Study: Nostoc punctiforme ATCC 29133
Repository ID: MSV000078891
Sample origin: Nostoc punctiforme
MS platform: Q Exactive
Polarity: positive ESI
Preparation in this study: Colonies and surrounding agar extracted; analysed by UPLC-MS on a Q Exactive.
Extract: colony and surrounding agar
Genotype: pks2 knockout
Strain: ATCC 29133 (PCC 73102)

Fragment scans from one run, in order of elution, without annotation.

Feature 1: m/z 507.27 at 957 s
major [> 33 %]	176.992; 195.003; 313.273; 507.268
moderate [8–33 %]	314.276; 353.305; 415.220; 489.256; 489.460
minor [≤ 8 %]	269.039

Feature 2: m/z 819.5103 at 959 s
major [> 33 %]	198.974; 819.509
minor [≤ 8 %]	216.985; 327.226; 515.271; 537.259

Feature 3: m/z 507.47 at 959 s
major [> 33 %]	176.992; 195.003; 313.273; 507.469
moderate [8–33 %]	314.276; 353.305; 415.221; 489.460
minor [≤ 8 %]	269.039; 489.255

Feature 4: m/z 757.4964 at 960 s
major [> 33 %]	195.003
moderate [8–33 %]	184.073; 563.505
minor [≤ 8 %]	555.266; 564.506; 585.487

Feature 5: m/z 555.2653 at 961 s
major [> 33 %]	198.974; 463.218; 555.265
moderate [8–33 %]	464.221
minor [≤ 8 %]	216.985; 355.068; 462.812; 465.234

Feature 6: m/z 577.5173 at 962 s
major [> 33 %]	57.071; 71.086; 73.029; 81.070; 83.086; 85.102; 95.086; 97.101; 109.101; 577.517

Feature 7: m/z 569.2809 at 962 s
major [> 33 %]	198.974; 569.281
moderate [8–33 %]	460.809; 477.234
minor [≤ 8 %]	199.977; 216.985; 390.854; 438.827; 478.239; 523.232

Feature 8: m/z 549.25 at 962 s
major [> 33 %]	195.002
moderate [8–33 %]	353.304; 354.307; 475.212
minor [≤ 8 %]	176.992; 196.006; 547.299

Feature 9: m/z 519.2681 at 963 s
major [> 33 %]	195.002
moderate [8–33 %]	299.061; 325.273; 519.266
minor [≤ 8 %]	69.045; 167.055; 176.992; 196.006; 326.276; 433.232

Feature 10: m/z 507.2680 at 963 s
major [> 33 %]	195.002; 313.273; 507.268
moderate [8–33 %]	176.992; 314.276; 353.304; 415.220; 489.256; 489.459
minor [≤ 8 %]	467.204

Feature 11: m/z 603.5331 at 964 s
major [> 33 %]	69.071; 81.070; 83.086; 95.086; 97.101; 109.101; 265.251; 489.226; 563.265; 603.534

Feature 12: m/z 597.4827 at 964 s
major [> 33 %]	69.045; 541.420
moderate [8–33 %]	379.269; 529.251; 542.422
minor [≤ 8 %]	198.974; 380.270; 435.332; 437.202; 530.250

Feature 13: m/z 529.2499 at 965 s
major [> 33 %]	198.974; 339.288; 437.202; 529.250
moderate [8–33 %]	340.291; 438.206
minor [≤ 8 %]	192.004; 341.300; 355.310; 422.820

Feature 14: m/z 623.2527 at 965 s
major [> 33 %]	198.974; 555.265
moderate [8–33 %]	463.218; 556.269
minor [≤ 8 %]	464.221; 557.280

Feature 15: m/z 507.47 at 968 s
major [> 33 %]	176.992; 195.002; 313.273; 507.469
moderate [8–33 %]	314.276; 353.304; 415.220; 489.255; 489.460
minor [≤ 8 %]	467.204

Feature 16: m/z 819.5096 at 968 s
major [> 33 %]	198.974; 819.510
minor [≤ 8 %]	537.255

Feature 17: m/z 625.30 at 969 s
major [> 33 %]	625.302
moderate [8–33 %]	198.974; 463.218; 541.251; 555.265; 556.271; 557.277
minor [≤ 8 %]	92.040; 464.221; 465.233

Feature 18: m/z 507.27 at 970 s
major [> 33 %]	176.992; 195.002; 313.273; 507.268
moderate [8–33 %]	314.276; 353.304; 415.220; 489.254; 489.460
minor [≤ 8 %]	269.039

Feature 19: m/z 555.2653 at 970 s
major [> 33 %]	198.974; 463.218; 555.266
moderate [8–33 %]	464.223
minor [≤ 8 %]	216.984; 223.064; 355.068; 462.810

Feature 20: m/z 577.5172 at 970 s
major [> 33 %]	57.071; 69.071; 71.086; 73.029; 81.070; 83.086; 95.086; 97.101; 109.101; 577.517

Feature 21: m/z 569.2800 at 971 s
major [> 33 %]	198.974; 569.281
moderate [8–33 %]	460.810; 477.234
minor [≤ 8 %]	107.967; 216.985; 390.853; 438.827; 478.237; 523.234

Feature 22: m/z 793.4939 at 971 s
major [> 33 %]	198.974; 603.533; 793.491
moderate [8–33 %]	604.536
minor [≤ 8 %]	69.045; 81.070; 216.984; 265.252; 555.262; 605.541

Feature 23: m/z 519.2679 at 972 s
major [> 33 %]	195.002
moderate [8–33 %]	176.992; 299.061; 325.273; 433.232; 519.267
minor [≤ 8 %]	167.055; 300.062; 326.276; 398.836

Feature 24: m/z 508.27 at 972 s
major [> 33 %]	176.992; 195.002; 313.273
moderate [8–33 %]	314.276; 353.304; 415.220; 489.254; 489.459; 508.271
minor [≤ 8 %]	467.205

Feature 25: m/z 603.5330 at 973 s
major [> 33 %]	69.071; 81.070; 83.086; 95.086; 97.102; 109.101; 121.101; 135.116; 265.251; 603.533

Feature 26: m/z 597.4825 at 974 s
major [> 33 %]	69.045
moderate [8–33 %]	379.269; 529.250; 541.420; 542.423
minor [≤ 8 %]	198.974; 380.270; 435.331; 437.202

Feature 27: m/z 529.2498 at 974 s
major [> 33 %]	198.974; 339.288; 437.202; 529.250
moderate [8–33 %]	340.292; 438.205
minor [≤ 8 %]	199.977; 341.302; 355.312; 377.059

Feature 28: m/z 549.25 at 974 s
major [> 33 %]	195.003
moderate [8–33 %]	353.304; 354.308; 475.212
minor [≤ 8 %]	176.992; 196.006; 547.299

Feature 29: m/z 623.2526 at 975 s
major [> 33 %]	198.974; 555.266; 556.269
moderate [8–33 %]	463.219; 464.223
minor [≤ 8 %]	86.061

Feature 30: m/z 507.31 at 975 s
major [> 33 %]	195.002; 313.272
moderate [8–33 %]	176.992; 314.276; 353.304; 415.220; 489.256; 489.460
minor [≤ 8 %]	269.038; 467.204

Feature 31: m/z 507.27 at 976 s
major [> 33 %]	176.992; 195.002; 313.273; 507.268
moderate [8–33 %]	314.276; 353.304; 415.220; 489.254; 489.459
minor [≤ 8 %]	467.204

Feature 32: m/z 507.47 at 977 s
major [> 33 %]	176.992; 195.003; 313.273; 507.469
moderate [8–33 %]	314.276; 353.304; 415.221; 467.204; 489.257; 489.459

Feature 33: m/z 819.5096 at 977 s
major [> 33 %]	198.974; 819.510
minor [≤ 8 %]	216.985; 515.275; 537.255

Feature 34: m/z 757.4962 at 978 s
major [> 33 %]	195.003
moderate [8–33 %]	184.073; 563.501
minor [≤ 8 %]	555.268; 564.509; 585.479

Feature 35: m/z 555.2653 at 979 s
major [> 33 %]	198.974; 463.218; 555.265
minor [≤ 8 %]	199.977; 216.985; 223.063; 355.069; 464.222; 465.231

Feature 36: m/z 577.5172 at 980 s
major [> 33 %]	57.071; 71.086; 73.029; 81.070; 83.086; 95.086; 97.102; 109.101; 577.518
moderate [8–33 %]	85.102

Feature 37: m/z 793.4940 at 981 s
major [> 33 %]	198.974; 603.533; 793.494
moderate [8–33 %]	604.538
minor [≤ 8 %]	69.045; 95.086; 109.101; 216.985; 265.252; 605.541

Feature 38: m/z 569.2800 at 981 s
major [> 33 %]	198.974; 569.281
moderate [8–33 %]	460.809; 477.233
minor [≤ 8 %]	107.967; 157.042; 216.984; 390.852; 438.828; 478.237

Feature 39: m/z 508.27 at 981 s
major [> 33 %]	176.992; 195.002; 313.273
moderate [8–33 %]	314.276; 353.304; 415.220; 467.204; 489.460; 508.272
minor [≤ 8 %]	489.255

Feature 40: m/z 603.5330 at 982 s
major [> 33 %]	69.071; 81.070; 83.086; 95.086; 97.102; 109.101; 265.252; 603.534
moderate [8–33 %]	121.101; 135.117

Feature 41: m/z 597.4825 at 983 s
major [> 33 %]	69.045; 541.420
moderate [8–33 %]	379.268; 529.249; 542.423
minor [≤ 8 %]	198.974; 395.263; 435.332; 437.203

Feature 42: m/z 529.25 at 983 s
major [> 33 %]	198.974; 339.288; 437.203; 529.251
moderate [8–33 %]	340.291; 438.206
minor [≤ 8 %]	199.977; 341.301; 355.311; 512.438

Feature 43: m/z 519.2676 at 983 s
major [> 33 %]	195.003
moderate [8–33 %]	299.061; 325.273; 519.268
minor [≤ 8 %]	167.055; 176.992; 322.867; 326.275; 433.232; 451.248

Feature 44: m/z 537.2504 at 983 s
major [> 33 %]	195.002; 537.246
moderate [8–33 %]	69.045; 176.992; 299.060; 341.300; 535.299
minor [≤ 8 %]	197.007; 339.287; 535.501

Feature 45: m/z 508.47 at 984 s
major [> 33 %]	176.992; 195.002; 313.273; 508.472
moderate [8–33 %]	269.039; 314.276; 353.304; 415.220; 467.205; 489.460

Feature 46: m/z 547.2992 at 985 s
major [> 33 %]	195.003
moderate [8–33 %]	353.304; 547.299
minor [≤ 8 %]	176.992; 196.006; 354.307

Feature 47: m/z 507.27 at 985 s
major [> 33 %]	176.992; 195.002; 313.273; 507.268
moderate [8–33 %]	314.276; 353.304; 415.220; 467.204; 489.256; 489.460

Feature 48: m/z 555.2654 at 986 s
major [> 33 %]	198.974; 463.218; 555.265
moderate [8–33 %]	464.221
minor [≤ 8 %]	216.984; 355.068; 465.233

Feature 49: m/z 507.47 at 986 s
major [> 33 %]	176.992; 195.002; 313.273; 507.469
moderate [8–33 %]	314.276; 353.304; 415.220; 467.204; 489.256; 489.459

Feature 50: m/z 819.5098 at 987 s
major [> 33 %]	198.974; 819.509
minor [≤ 8 %]	184.073; 216.984; 515.274; 537.255

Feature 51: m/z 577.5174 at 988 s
major [> 33 %]	57.071; 71.086; 81.070; 83.086; 95.086; 97.101; 109.101; 577.518
moderate [8–33 %]	69.071; 73.029

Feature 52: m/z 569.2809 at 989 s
major [> 33 %]	198.974; 569.281
moderate [8–33 %]	460.811; 477.234
minor [≤ 8 %]	107.967; 216.985; 390.854; 438.828; 478.236

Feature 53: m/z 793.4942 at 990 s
major [> 33 %]	198.974; 603.533; 793.493
moderate [8–33 %]	604.538
minor [≤ 8 %]	95.086; 216.984; 265.251; 339.287; 555.266; 605.541

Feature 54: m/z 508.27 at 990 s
major [> 33 %]	176.992; 195.003; 313.273
moderate [8–33 %]	314.276; 353.304; 415.220; 467.204; 489.256; 489.460; 508.271

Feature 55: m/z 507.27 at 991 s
major [> 33 %]	176.992; 195.003; 313.273; 507.268
moderate [8–33 %]	314.276; 353.304; 415.220; 467.204; 489.254; 489.460

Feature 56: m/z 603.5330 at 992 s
major [> 33 %]	67.055; 69.070; 81.070; 83.086; 95.086; 97.102; 109.101; 265.252; 603.533
moderate [8–33 %]	121.101

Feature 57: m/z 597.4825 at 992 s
major [> 33 %]	69.045
moderate [8–33 %]	379.268; 541.420; 542.423
minor [≤ 8 %]	198.974; 380.270; 395.264; 435.331; 437.204; 529.250

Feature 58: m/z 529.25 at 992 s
major [> 33 %]	198.974; 339.288; 437.203; 529.250
moderate [8–33 %]	340.292; 438.206
minor [≤ 8 %]	341.301; 355.310; 377.061; 527.357

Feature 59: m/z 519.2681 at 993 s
major [> 33 %]	195.003; 325.273
moderate [8–33 %]	176.992; 299.062; 519.269
minor [≤ 8 %]	167.055; 196.006; 322.866; 326.275; 433.231

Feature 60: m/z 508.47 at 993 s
major [> 33 %]	176.992; 195.002; 313.273; 508.472
moderate [8–33 %]	314.276; 353.304; 415.220; 467.204; 489.256; 489.460

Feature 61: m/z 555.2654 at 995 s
major [> 33 %]	198.974; 463.218; 555.266
moderate [8–33 %]	464.221
minor [≤ 8 %]	199.977; 216.984; 465.233

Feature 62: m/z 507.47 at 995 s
major [> 33 %]	176.992; 195.003; 313.273; 507.469
moderate [8–33 %]	314.276; 353.304; 415.221; 467.204; 489.255; 489.460

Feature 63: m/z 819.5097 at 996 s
major [> 33 %]	198.974; 819.509
minor [≤ 8 %]	92.046; 184.073; 216.985; 327.226; 463.218; 515.274; 537.256

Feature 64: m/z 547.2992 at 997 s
major [> 33 %]	195.003
moderate [8–33 %]	353.304; 547.298
minor [≤ 8 %]	176.992; 196.006; 354.307

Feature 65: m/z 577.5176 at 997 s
major [> 33 %]	57.071; 69.070; 71.086; 73.029; 81.070; 83.086; 95.086; 97.101; 109.101; 577.517

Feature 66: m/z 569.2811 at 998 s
major [> 33 %]	198.974; 569.280
moderate [8–33 %]	460.810; 477.235
minor [≤ 8 %]	69.045; 157.042; 216.984; 390.853; 438.829; 478.238

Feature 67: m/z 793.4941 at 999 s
major [> 33 %]	198.974; 603.533; 793.492
moderate [8–33 %]	604.539
minor [≤ 8 %]	69.045; 95.086; 216.983; 265.251; 537.255; 605.544

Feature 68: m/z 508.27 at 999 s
major [> 33 %]	176.992; 195.002; 313.273
moderate [8–33 %]	314.276; 415.220; 467.205; 489.255; 489.459; 490.463; 508.271

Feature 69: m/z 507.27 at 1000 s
major [> 33 %]	176.992; 195.002; 313.273; 507.268
moderate [8–33 %]	314.276; 353.304; 415.220; 467.204; 489.256; 489.460

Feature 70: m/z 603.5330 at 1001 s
major [> 33 %]	69.071; 81.070; 83.086; 95.086; 97.101; 109.101; 121.101; 135.117; 265.252; 603.534

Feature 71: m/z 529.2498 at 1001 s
major [> 33 %]	198.974; 339.289; 437.203; 529.250
moderate [8–33 %]	340.292; 438.206
minor [≤ 8 %]	341.301; 355.309; 377.061; 512.438

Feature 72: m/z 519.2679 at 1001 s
major [> 33 %]	195.002
moderate [8–33 %]	325.272; 433.230; 519.266
minor [≤ 8 %]	176.992; 299.060; 322.867; 326.276; 398.836; 451.242

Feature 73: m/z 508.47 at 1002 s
major [> 33 %]	176.992; 195.003; 313.273; 508.472
moderate [8–33 %]	314.276; 353.304; 415.220; 467.204; 489.460; 490.463

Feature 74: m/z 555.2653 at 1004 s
major [> 33 %]	198.974; 463.218; 555.266
moderate [8–33 %]	464.222
minor [≤ 8 %]	216.984; 465.229

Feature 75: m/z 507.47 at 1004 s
major [> 33 %]	195.002; 313.273; 507.469
moderate [8–33 %]	176.992; 415.221; 467.204; 489.460
minor [≤ 8 %]	314.276; 353.304; 490.463

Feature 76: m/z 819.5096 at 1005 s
major [> 33 %]	198.974; 819.509
minor [≤ 8 %]	184.073; 216.984; 327.227; 515.274; 537.256

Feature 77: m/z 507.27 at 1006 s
major [> 33 %]	195.002; 313.273; 507.267
moderate [8–33 %]	176.992; 237.220; 311.257; 415.221; 467.204; 489.256; 489.460

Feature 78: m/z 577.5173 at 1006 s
major [> 33 %]	71.086; 81.070; 83.086; 95.086; 109.101; 577.517
moderate [8–33 %]	57.071; 69.071; 73.029; 97.102

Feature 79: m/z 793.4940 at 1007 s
major [> 33 %]	198.974; 603.533; 793.493
moderate [8–33 %]	604.537
minor [≤ 8 %]	69.045; 95.086; 216.985; 265.252; 339.288; 605.543

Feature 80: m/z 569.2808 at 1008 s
major [> 33 %]	198.974; 569.281
moderate [8–33 %]	460.809; 477.234
minor [≤ 8 %]	69.045; 107.967; 157.042; 216.985; 438.828; 478.238

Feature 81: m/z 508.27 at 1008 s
major [> 33 %]	176.992; 195.003; 313.273
moderate [8–33 %]	237.221; 311.257; 314.276; 415.220; 467.204; 489.460; 508.271

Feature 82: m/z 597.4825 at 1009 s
major [> 33 %]	69.045
moderate [8–33 %]	379.268; 541.420; 542.423
minor [≤ 8 %]	395.263; 435.331; 513.302; 529.250

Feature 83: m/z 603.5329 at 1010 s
major [> 33 %]	69.071; 81.070; 83.086; 95.086; 97.102; 109.101; 121.101; 135.117; 265.251; 603.534

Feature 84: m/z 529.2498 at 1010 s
major [> 33 %]	198.974; 339.288; 437.203; 529.250
moderate [8–33 %]	340.291; 438.206
minor [≤ 8 %]	341.301; 355.312; 377.060; 527.399

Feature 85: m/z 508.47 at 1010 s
major [> 33 %]	176.992; 195.003; 313.273; 508.472
moderate [8–33 %]	314.276; 353.304; 415.220; 467.203; 489.460; 490.464

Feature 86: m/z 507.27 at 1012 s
major [> 33 %]	176.992; 195.003; 313.273; 507.268
moderate [8–33 %]	314.277; 353.304; 415.220; 467.204; 489.460; 490.462

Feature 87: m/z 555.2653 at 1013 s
major [> 33 %]	198.974; 463.218; 555.266
moderate [8–33 %]	464.221
minor [≤ 8 %]	199.978; 216.985

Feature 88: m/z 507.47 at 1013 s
major [> 33 %]	195.002; 507.469
moderate [8–33 %]	176.992; 313.273; 415.220; 467.204; 489.460
minor [≤ 8 %]	314.276; 353.304; 490.463

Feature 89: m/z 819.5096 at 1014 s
major [> 33 %]	198.974; 819.508
minor [≤ 8 %]	92.040; 184.074; 199.977; 216.984; 327.225; 463.216; 515.274; 537.259

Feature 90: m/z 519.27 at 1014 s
major [> 33 %]	195.002
moderate [8–33 %]	176.992; 325.273; 519.270
minor [≤ 8 %]	69.045; 299.062; 322.864; 326.274; 433.231; 479.311

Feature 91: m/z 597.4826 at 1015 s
major [> 33 %]	69.045
moderate [8–33 %]	379.268; 541.420; 542.422
minor [≤ 8 %]	380.271; 395.263; 435.331; 529.250

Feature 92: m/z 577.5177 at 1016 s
major [> 33 %]	57.071; 71.086; 73.029; 81.070; 83.086; 95.086; 97.101; 109.101; 577.517
moderate [8–33 %]	69.070

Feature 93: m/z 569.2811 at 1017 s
major [> 33 %]	198.974; 569.281
moderate [8–33 %]	477.234
minor [≤ 8 %]	107.967; 157.042; 199.977; 216.984; 438.828; 460.808; 478.238

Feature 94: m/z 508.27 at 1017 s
major [> 33 %]	176.992; 195.002; 313.272
moderate [8–33 %]	314.276; 353.304; 415.220; 467.204; 489.459; 490.464; 508.270

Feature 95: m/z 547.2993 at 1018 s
major [> 33 %]	195.003
moderate [8–33 %]	353.304; 547.298
minor [≤ 8 %]	176.992; 196.006; 354.307

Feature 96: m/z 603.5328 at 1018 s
major [> 33 %]	69.071; 81.070; 83.086; 95.086; 97.101; 109.101; 121.101; 135.117; 265.252; 603.534

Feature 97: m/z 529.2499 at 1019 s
major [> 33 %]	198.974; 339.288; 437.203; 529.250
moderate [8–33 %]	340.292; 438.206; 527.398
minor [≤ 8 %]	341.301; 355.312; 512.442

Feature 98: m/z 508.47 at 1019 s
major [> 33 %]	176.992; 195.003; 313.273; 508.472
moderate [8–33 %]	314.276; 353.304; 415.220; 467.204; 489.461; 490.463

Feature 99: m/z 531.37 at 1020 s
major [> 33 %]	195.002
moderate [8–33 %]	73.029; 107.967; 176.992; 198.974; 339.288; 437.203
minor [≤ 8 %]	192.944; 277.922; 438.206

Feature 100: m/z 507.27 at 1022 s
major [> 33 %]	176.992; 195.002; 313.273; 507.268
moderate [8–33 %]	353.304; 415.221; 467.203; 489.256; 489.460; 490.464

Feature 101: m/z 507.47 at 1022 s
major [> 33 %]	195.002; 507.469
moderate [8–33 %]	176.992; 313.273; 415.221; 467.204; 489.461
minor [≤ 8 %]	353.304; 489.257; 490.464

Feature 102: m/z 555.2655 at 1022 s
major [> 33 %]	198.974; 463.219; 555.266
moderate [8–33 %]	464.222
minor [≤ 8 %]	216.985; 465.235

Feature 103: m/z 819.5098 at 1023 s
major [> 33 %]	198.974; 819.509
minor [≤ 8 %]	184.074; 216.984; 327.227; 463.218; 515.273; 537.256

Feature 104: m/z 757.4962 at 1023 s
major [> 33 %]	195.003
moderate [8–33 %]	184.073; 563.503
minor [≤ 8 %]	555.267; 564.507

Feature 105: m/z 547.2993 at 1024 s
major [> 33 %]	195.003
moderate [8–33 %]	353.304; 547.297
minor [≤ 8 %]	176.992; 196.006; 354.307

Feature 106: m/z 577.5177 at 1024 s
major [> 33 %]	57.071; 71.086; 73.029; 81.070; 83.086; 95.086; 97.101; 109.101; 577.517
moderate [8–33 %]	85.102

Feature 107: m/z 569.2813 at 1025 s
major [> 33 %]	198.974; 569.281
moderate [8–33 %]	477.234
minor [≤ 8 %]	69.045; 157.042; 216.984; 438.827; 460.811; 478.239; 513.302

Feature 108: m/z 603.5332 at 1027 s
major [> 33 %]	69.071; 81.070; 83.086; 95.086; 97.102; 109.101; 121.101; 135.117; 265.252; 603.535

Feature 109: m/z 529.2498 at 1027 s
major [> 33 %]	198.974; 339.288; 437.203; 529.242
moderate [8–33 %]	340.292; 438.205; 512.437; 527.394
minor [≤ 8 %]	355.310; 377.060

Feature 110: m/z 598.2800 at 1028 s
major [> 33 %]	69.045
moderate [8–33 %]	379.268; 513.302; 541.420; 542.423
minor [≤ 8 %]	435.330; 514.305; 543.420

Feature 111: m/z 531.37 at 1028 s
major [> 33 %]	195.003
moderate [8–33 %]	73.029; 107.967; 176.992; 198.974; 339.288; 437.202
minor [≤ 8 %]	192.944; 277.922; 438.206

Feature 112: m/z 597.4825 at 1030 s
major [> 33 %]	69.045; 541.420
moderate [8–33 %]	379.268; 513.302; 542.423
minor [≤ 8 %]	395.263; 435.331

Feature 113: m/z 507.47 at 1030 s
major [> 33 %]	195.002; 507.469
moderate [8–33 %]	176.992; 237.221; 311.257; 313.273; 467.204; 489.460
minor [≤ 8 %]	219.210; 490.464

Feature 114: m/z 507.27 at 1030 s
major [> 33 %]	176.992; 195.003; 313.273; 507.268
moderate [8–33 %]	237.221; 311.257; 415.220; 467.204; 489.460; 490.463

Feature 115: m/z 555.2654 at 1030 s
major [> 33 %]	198.974; 463.218; 555.266
moderate [8–33 %]	464.221
minor [≤ 8 %]	216.985; 465.234

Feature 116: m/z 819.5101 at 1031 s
major [> 33 %]	198.974; 819.509
minor [≤ 8 %]	199.977; 216.985; 463.218; 515.271; 537.258

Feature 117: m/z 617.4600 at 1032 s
major [> 33 %]	617.457
moderate [8–33 %]	107.967; 277.921
minor [≤ 8 %]	59.050; 192.944; 263.247; 362.900; 467.809; 615.447; 615.563

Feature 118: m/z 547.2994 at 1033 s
major [> 33 %]	195.003
moderate [8–33 %]	353.304; 547.298
minor [≤ 8 %]	176.992; 196.006; 354.308; 377.061
